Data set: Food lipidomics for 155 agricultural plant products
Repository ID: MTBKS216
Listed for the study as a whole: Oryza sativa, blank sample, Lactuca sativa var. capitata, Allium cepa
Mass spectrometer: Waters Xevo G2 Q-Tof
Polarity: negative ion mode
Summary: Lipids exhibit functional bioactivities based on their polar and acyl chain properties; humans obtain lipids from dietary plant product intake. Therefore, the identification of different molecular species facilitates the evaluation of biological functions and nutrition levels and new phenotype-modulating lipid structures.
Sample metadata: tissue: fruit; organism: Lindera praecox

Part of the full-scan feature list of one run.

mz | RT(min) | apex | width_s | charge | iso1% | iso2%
136.0562 | 3.63 | 2.5e2 | 5 | - | - | -
772.5099 | 3.63 | 2.4e2 | 5 | - | - | -
1479.9717 | 3.63 | 1.8e2 | 3 | - | - | -
165.0403 | 3.64 | 4.3e2 | 3 | - | - | -
806.5106 | 3.64 | 3.2e2 | 5 | - | - | -
839.5290 | 3.64 | 2.5e2 | 7 | - | - | -
1490.9810 | 3.65 | 3.9e2 | 4 | - | - | -
693.4590 | 3.66 | 5.2e2 | 2 | - | - | -
429.3345 | 3.67 | 4.9e2 | 12 | - | - | -
671.4541 | 3.67 | 4.2e2 | 5 | - | - | -
887.6767 | 3.67 | 3.1e2 | 6 | - | - | -
430.3346 | 3.67 | 3.0e2 | 4 | - | - | -
1578.0271 | 3.67 | 5.2e2 | 4 | - | - | -
485.2856 | 3.67 | 1.9e2 | 14 | - | - | -
1580.0045 | 3.69 | 3.9e2 | 4 | - | - | -
885.6607 | 3.69 | 1.9e2 | 5 | - | - | -
937.5924 | 3.70 | 5.0e2 | 3 | - | - | -
299.1996 | 3.70 | 4.5e2 | 4 | - | - | -
469.3675 | 3.70 | 3.3e2 | 6 | - | - | -
838.6656 | 3.72 | 6.2e2 | 18 | - | - | -
935.4511 | 3.72 | 5.5e2 | 5 | - | - | -
489.3936 | 3.72 | 5.5e2 | 7 | - | - | -
335.2570 | 3.72 | 5.4e2 | 5 | - | - | -
886.6525 | 3.72 | 3.4e2 | 4 | - | - | -
1576.0587 | 3.73 | 1.9e2 | 5 | - | - | -
109.0397 | 3.74 | 4.6e2 | 39 | - | - | -
861.6614 | 3.74 | 4.1e2 | 13 | - | - | -
651.5332 | 3.75 | 6.9e2 | 5 | - | - | -
159.9754 | 3.75 | 3.4e2 | 9 | - | - | -
585.4867 | 3.75 | 3.2e2 | 9 | - | - | -
861.5288 | 3.79 | 5.9e2 | 10 | - | - | -
875.5344 | 3.79 | 4.3e2 | 7 | - | - | -
101.9338 | 3.79 | 2.3e2 | 10 | - | - | -
684.4752 | 3.85 | 6.8e2 | 12 | - | - | -
711.4940 | 3.85 | 6.3e2 | 5 | - | - | -
1001.6086 | 3.85 | 2.5e2 | 10 | - | - | -
771.5339 | 3.88 | 5.4e2 | 6 | - | - | -
837.6560 | 3.88 | 5.3e2 | 9 | - | - | -
889.6976 | 3.88 | 4.8e2 | 21 | - | - | -
509.3892 | 3.88 | 3.7e2 | 7 | - | - | -
